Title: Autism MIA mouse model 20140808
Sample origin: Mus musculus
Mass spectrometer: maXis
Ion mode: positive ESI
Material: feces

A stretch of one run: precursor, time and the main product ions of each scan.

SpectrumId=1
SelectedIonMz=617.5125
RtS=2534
# m/z  intensità
617.5034  100
615.3821  87
615.5012  87
604.4793  83
605.4640  80
615.4269  77
614.4487  72
193.1337  65
301.1413  64
614.5599  60
305.8732  59
521.9914  57
498.4532  55
588.4273  55
137.1357  53
584.5672  51
502.2026  50
612.4077  50
614.3698  49
556.2679  47
210.0927  46
333.2876  46
415.3037  46
581.3630  46
251.2534  45
339.0954  45
593.4834  45
481.3860  44
604.3984  44
263.2505  43
551.4993  43
597.4768  43
602.5813  43
614.8606  43
187.0804  41
478.1934  40

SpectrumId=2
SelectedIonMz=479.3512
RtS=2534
# m/z  intensità
439.1167  100
477.3453  100
477.7283  96
479.3542  93
190.1306  91
461.2021  87
183.1818  79
436.3309  78
116.0587  74
191.1052  74
441.1220  74
379.1814  72
442.3283  71
238.1593  69
219.1635  68
439.1454  66
137.0681  65
170.0947  65
315.2042  65
179.0927  63
268.1739  63
381.2907  63
403.2201  63
476.3902  63
363.2602  60
446.4445  60
95.0899  59
226.9528  59
415.3106  59
256.7292  57
294.1876  56
438.3893  56
439.2384  56
462.4495  56

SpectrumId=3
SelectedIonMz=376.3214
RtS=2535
# m/z  intensità
376.3189  100
173.1266  45
335.2650  44
116.9967  40
163.1216  37
357.2780  37
189.1311  34
317.1628  34
373.2495  34
252.8000  34
141.0825  32
297.2991  30
232.9104  29
338.0963  29
199.1513  27
344.7722  26
373.4531  25
374.2489  25
211.1545  23
256.2355  11
336.8872  9
298.2770  8

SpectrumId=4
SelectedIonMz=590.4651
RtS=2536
# m/z  intensità
587.4092  100
587.4619  87
551.2479  76
227.0995  70
587.5317  69
588.4238  67
350.1763  65
588.5550  65
229.1537  61
394.8430  61
218.1989  60
561.8577  59
459.2311  57
485.2544  54
154.2010  53
292.1378  53
426.3042  49
489.2486  48
531.3274  46
561.9473  46
584.0170  46
381.7993  45
490.2695  45
504.2050  45
188.1106  44
350.7905  44
460.2885  43
488.3210  43
244.0687  42
265.2544  42
280.0842  42
239.2313  41
457.3326  41
490.2079  41
551.2936  41
576.5734  41

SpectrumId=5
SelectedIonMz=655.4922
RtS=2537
# m/z  intensità
655.4920  100
338.2670  47
653.4843  33
337.2724  33
339.2798  28
391.1998  28
317.2117  24
584.4147  23
620.4184  20
653.5461  20
359.2758  19
366.2137  18
376.2704  17
476.2982  17
373.2257  17
622.4507  17
651.9169  17
301.1923  16
325.2142  16
496.3543  16
653.7764  16
218.0780  16
467.3319  16
220.1561  15
337.0398  15
348.1841  15
205.1528  15
298.2867  15
443.2644  14
122.0899  14
142.9423  14
274.1389  14
303.1867  14
357.2848  14
300.2750  14
405.1939  14

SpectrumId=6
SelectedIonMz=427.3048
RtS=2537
# m/z  intensità
427.3074  100
311.1671  45
352.0535  43
425.2160  40
239.0587  39
393.2407  38
363.2214  37
391.1644  37
201.1651  36
268.2741  36
319.1767  36
163.1111  35
251.9214  33
425.3523  33
361.1855  32
363.2896  32
129.0704  30
320.0832  30
149.0469  29
359.2344  29
425.2913  29
367.2419  28
187.1153  28
424.4578  28
316.2951  25
413.3639  25
389.0986  24
385.1706  22
202.1280  20
226.9562  20
313.2752  18

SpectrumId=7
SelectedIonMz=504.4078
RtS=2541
# m/z  intensità
137.0584  100
502.3581  100
502.3889  92
501.3454  84
501.4134  68
502.3297  66
253.0050  65
419.3769  65
459.1833  65
129.9892  62
445.4985  61
501.4996  61
113.1021  59
199.1453  59
372.1201  58
389.3402  57
439.1587  54
116.0706  53
439.3254  53
257.9662  51
373.1757  51
465.3266  51
502.0988  51
173.0766  50
187.1098  50
205.1926  50
452.3150  46
456.3712  46
110.0003  45
217.2156  45
301.2061  45
502.4385  45
459.2642  43
169.7988  42
390.3589  42
416.2635  42

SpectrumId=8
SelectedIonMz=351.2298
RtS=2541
# m/z  intensità
351.2280  100
349.1810  34
347.1644  23
319.2996  23
331.2814  21
349.2311  21
331.3127  20
68.0878  20
187.9921  20
193.1166  20
191.1542  19
223.1965  18
349.2668  18
235.2372  17
285.0773  17
309.3074  16
287.1862  16
107.0424  14
349.3189  13
295.2723  12

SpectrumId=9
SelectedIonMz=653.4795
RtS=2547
# m/z  intensità
653.4778  100
651.5102  60
509.4611  40
315.8708  36
651.4460  34
508.2885  31
510.4638  30
650.4882  29
371.2652  29
337.2807  27
424.2897  27
240.1636  26
261.1536  26
620.4380  26
650.9189  26
214.1057  25
607.4117  25
236.0979  25
267.1744  25
335.2624  25
362.1912  24
376.2703  24
508.2482  24
290.2878  24
431.2688  24
432.3803  24
583.3430  24
651.3734  24
117.0910  23
207.2198  23
255.2237  23
336.2516  23
356.2132  23
375.2604  23
425.9461  23
651.2339  23

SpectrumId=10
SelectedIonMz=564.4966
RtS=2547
# m/z  intensità
562.5181  100
562.4352  45
546.3973  23
362.9068  21
82.9039  21
466.3135  21
561.3211  20
308.1334  19
561.4054  19
494.3272  19
141.0586  19
265.2796  19
290.1625  18
139.1123  18
275.9921  18
320.3001  18
484.2813  18
226.9537  17
262.2538  17
95.0994  17
217.1481  17
543.8430  17
264.2739  16
506.2713  16
525.2796  16
313.7399  16
534.2452  16
546.2848  16
288.1102  16
309.1290  16
492.3928  16
138.0542  15
335.2606  15
377.3240  15
282.1271  15
423.3646  15

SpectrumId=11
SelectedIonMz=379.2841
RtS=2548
# m/z  intensità
307.8856  100
181.1015  87
172.1151  79
291.1964  76
163.1110  73
199.1480  70
377.2621  70
268.1633  63
313.2399  63
377.3587  63
319.2191  59
377.3206  59
355.2579  57
118.0850  54
317.1584  54
306.1088  51
377.2158  51
337.9601  49
314.2754  48
376.3120  46
209.0465  43
104.9135  38
377.4475  33
238.9571  32
377.1810  27

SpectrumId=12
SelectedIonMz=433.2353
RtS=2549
# m/z  intensità
433.2323  100
226.9597  15
314.2706  15
383.9649  15
325.3047  14
430.2982  14
144.0711  13
135.0867  13
351.2287  12
389.2233  12
431.2795  12
218.1687  12
264.1404  12
431.3423  12
197.0069  12
313.2791  12
244.2324  11
373.8782  11
430.3528  11
177.0911  11
371.3297  11
403.2622  11
401.0610  11
122.0897  10
196.0062  10
174.1294  10
195.0053  9
196.0647  9
246.1753  9
336.8566  9
430.4013  9
336.2584  8
263.2299  8
419.3109  8
427.8969  7
